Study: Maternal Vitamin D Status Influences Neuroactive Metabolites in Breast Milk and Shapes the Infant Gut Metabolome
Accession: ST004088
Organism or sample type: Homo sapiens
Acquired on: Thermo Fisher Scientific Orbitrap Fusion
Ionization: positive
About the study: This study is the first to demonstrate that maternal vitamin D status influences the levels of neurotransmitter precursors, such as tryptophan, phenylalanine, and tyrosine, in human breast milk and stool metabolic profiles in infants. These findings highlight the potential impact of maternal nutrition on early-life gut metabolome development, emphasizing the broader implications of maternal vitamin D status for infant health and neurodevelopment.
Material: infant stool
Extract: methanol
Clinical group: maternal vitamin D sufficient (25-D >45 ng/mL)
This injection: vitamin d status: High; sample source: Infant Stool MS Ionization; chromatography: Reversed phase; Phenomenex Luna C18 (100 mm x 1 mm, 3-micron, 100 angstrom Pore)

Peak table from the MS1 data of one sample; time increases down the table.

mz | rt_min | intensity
552.3524 | 16.89 | 1.7e4
184.9609 | 16.90 | 3.5e4
521.3579 | 16.90 | 2.0e4
325.3213 | 16.90 | 1.6e4
360.2203 | 16.91 | 1.6e4
631.2387 | 16.92 | 1.8e4
137.9875 | 16.94 | 7.0e4
237.1485 | 16.95 | 1.9e4
490.3522 | 16.96 | 1.1e5
111.9845 | 16.97 | 2.7e4
159.9647 | 16.97 | 1.8e4
385.3422 | 16.97 | 1.6e4
319.2267 | 16.99 | 4.0e4
422.3262 | 16.99 | 2.9e4
347.2079 | 16.99 | 1.9e4
466.3523 | 16.99 | 1.8e4
630.3917 | 17.00 | 4.3e4
315.1339 | 17.00 | 3.2e4
301.2162 | 17.00 | 1.8e4
337.2373 | 17.00 | 1.8e4
627.3729 | 17.00 | 1.6e4
530.2929 | 17.02 | 1.8e4
346.2046 | 17.03 | 9.2e4
611.3779 | 17.03 | 3.9e4
280.7353 | 17.04 | 2.7e4
240.2321 | 17.06 | 4.7e4
150.0372 | 17.06 | 2.0e4
601.2647 | 17.09 | 2.6e4
330.3002 | 17.10 | 3.6e4
532.3674 | 17.10 | 2.0e4
358.2774 | 17.12 | 9.6e4
316.3209 | 17.13 | 2.1e4
239.1641 | 17.13 | 1.7e4
400.3326 | 17.13 | 1.5e4
176.1182 | 17.14 | 7.1e4
442.3523 | 17.16 | 8.4e4
409.2946 | 17.17 | 1.3e5
355.2632 | 17.17 | 6.9e4
413.3484 | 17.17 | 2.5e4
223.0965 | 17.17 | 1.8e4
629.2594 | 17.17 | 1.6e4
599.2491 | 17.18 | 1.7e4
555.3520 | 17.19 | 5.2e4
346.3315 | 17.20 | 7.7e4
286.3104 | 17.21 | 2.9e4
268.6476 | 17.21 | 2.6e4
259.6613 | 17.22 | 1.6e4
367.2996 | 17.23 | 4.0e4
453.2301 | 17.23 | 1.7e4
184.1696 | 17.24 | 2.0e4
456.3679 | 17.24 | 6.2e4
609.3621 | 17.24 | 2.4e4
289.1609 | 17.24 | 2.3e4
111.5220 | 17.24 | 2.1e4
229.1991 | 17.26 | 1.7e4
538.2580 | 17.26 | 1.6e4
129.0910 | 17.26 | 1.6e4
429.2480 | 17.28 | 3.3e4
343.2267 | 17.28 | 2.2e4
332.3311 | 17.28 | 3.6e4
228.1958 | 17.30 | 1.1e5
386.3263 | 17.31 | 5.3e4
411.3579 | 17.32 | 4.4e4
371.2577 | 17.33 | 1.6e4
584.7588 | 17.35 | 1.2e5
353.2474 | 17.35 | 1.9e4
582.2462 | 17.36 | 7.2e4
581.2385 | 17.38 | 2.5e4
627.3728 | 17.38 | 1.9e4
397.3243 | 17.39 | 3.2e4
586.2631 | 17.39 | 1.8e4
301.2161 | 17.39 | 1.7e4
319.2267 | 17.40 | 2.6e4
198.1852 | 17.42 | 1.7e4
645.2542 | 17.42 | 2.3e4
335.2216 | 17.43 | 1.9e4
158.9861 | 17.44 | 5.1e4
317.2110 | 17.45 | 2.3e4
390.2121 | 17.45 | 1.9e4
279.0933 | 17.46 | 4.4e4
362.1811 | 17.47 | 1.6e4
372.2201 | 17.49 | 4.0e4
343.1881 | 17.49 | 1.8e4
384.2201 | 17.49 | 6.4e4
595.3832 | 17.49 | 2.6e4
439.3639 | 17.51 | 9.2e4
332.3311 | 17.51 | 7.9e4
413.3047 | 17.51 | 2.0e4
402.3212 | 17.51 | 1.9e4
467.3363 | 17.52 | 4.9e4
449.3258 | 17.52 | 3.6e4
431.3152 | 17.52 | 5.0e4
328.3209 | 17.55 | 1.1e5
339.1127 | 17.56 | 2.2e4
310.3104 | 17.56 | 1.8e4
426.3058 | 17.56 | 1.7e4
342.1209 | 17.57 | 1.7e4
176.1182 | 17.58 | 8.5e4
348.2203 | 17.58 | 5.6e4
551.3208 | 17.58 | 2.3e4
450.3574 | 17.58 | 2.0e4
472.3416 | 17.60 | 1.6e4
357.2788 | 17.60 | 4.5e4
633.2542 | 17.60 | 2.3e4
253.6242 | 17.60 | 1.6e4
437.2544 | 17.61 | 4.4e4
409.2793 | 17.61 | 2.1e4
640.3958 | 17.62 | 2.4e4
436.2542 | 17.62 | 2.4e4
293.1089 | 17.62 | 2.3e4
247.1216 | 17.63 | 7.9e4
544.2587 | 17.63 | 7.3e4
431.2764 | 17.63 | 6.2e4
503.2322 | 17.63 | 5.8e4
454.3521 | 17.63 | 5.4e4
246.1214 | 17.63 | 4.3e4
521.2428 | 17.63 | 3.4e4
533.3102 | 17.63 | 3.1e4
245.1394 | 17.63 | 2.8e4
428.2678 | 17.63 | 2.3e4
256.1269 | 17.63 | 2.2e4
438.2520 | 17.63 | 2.0e4
504.2372 | 17.63 | 1.9e4
371.3289 | 17.64 | 6.1e4
248.1193 | 17.64 | 3.3e4
437.7561 | 17.64 | 2.7e4
508.2111 | 17.64 | 2.3e4
337.2525 | 17.64 | 2.2e4
641.3976 | 17.64 | 1.9e4
452.3366 | 17.64 | 1.9e4
506.2405 | 17.65 | 4.5e4
344.1890 | 17.65 | 2.1e4
244.6378 | 17.66 | 7.9e4
373.2843 | 17.66 | 3.6e4
428.3273 | 17.66 | 1.6e4
376.2829 | 17.66 | 1.6e4
373.2911 | 17.66 | 1.5e4
398.3263 | 17.67 | 4.6e4
436.7556 | 17.67 | 1.7e4
575.3463 | 17.67 | 2.9e4
613.2644 | 17.69 | 2.7e4
539.1106 | 17.71 | 4.7e4
285.3345 | 17.72 | 9.0e4
541.1087 | 17.75 | 2.1e4
332.3311 | 17.76 | 1.2e5
371.3321 | 17.76 | 4.8e4
599.2490 | 17.76 | 3.4e4
371.3384 | 17.77 | 1.6e4
435.3465 | 17.79 | 9.1e4
418.3394 | 17.79 | 3.7e4
400.3288 | 17.79 | 2.9e4
296.1688 | 17.79 | 1.9e4
614.3968 | 17.81 | 5.5e4
577.3726 | 17.81 | 1.8e4
294.7509 | 17.82 | 1.0e5
399.3255 | 17.82 | 9.9e4
454.3604 | 17.82 | 4.7e4
289.2161 | 17.82 | 3.1e4
436.3499 | 17.82 | 3.1e4
470.3835 | 17.82 | 2.5e4
284.2948 | 17.82 | 2.4e4
630.4200 | 17.82 | 1.5e4
255.1591 | 17.82 | 2.1e4
417.3360 | 17.83 | 1.2e5
199.9879 | 17.83 | 5.3e4
383.3307 | 17.84 | 1.8e4
286.3104 | 17.84 | 1.5e4
295.2527 | 17.85 | 3.9e4
330.3366 | 17.86 | 6.7e4
478.1967 | 17.88 | 1.8e4
344.3158 | 17.89 | 1.8e4
360.2931 | 17.90 | 5.6e4
294.2638 | 17.93 | 7.6e4
288.1805 | 17.93 | 1.7e4
428.3730 | 17.93 | 1.5e4
271.1879 | 17.95 | 8.1e4
444.3679 | 17.95 | 4.7e4
301.2161 | 17.95 | 2.3e4
357.3111 | 17.95 | 1.7e4
412.3419 | 17.95 | 1.7e4
225.1961 | 17.96 | 1.6e4
172.1696 | 17.98 | 3.6e4
225.1485 | 17.98 | 4.9e4
424.3418 | 17.98 | 4.0e4
450.3574 | 17.98 | 1.6e4
450.3210 | 17.99 | 3.1e4
491.2780 | 17.99 | 2.3e4
216.1383 | 18.00 | 2.7e4
381.3150 | 18.01 | 3.0e4
139.0179 | 18.02 | 2.6e4
337.2373 | 18.03 | 1.8e4
543.9829 | 18.04 | 1.6e4
371.3296 | 18.04 | 5.1e4
342.3366 | 18.04 | 2.9e4
156.9907 | 18.05 | 1.2e5
345.2173 | 18.05 | 5.4e4
469.2250 | 18.06 | 4.2e4
319.2267 | 18.06 | 3.3e4
307.2267 | 18.06 | 2.3e4
378.2669 | 18.06 | 2.2e4
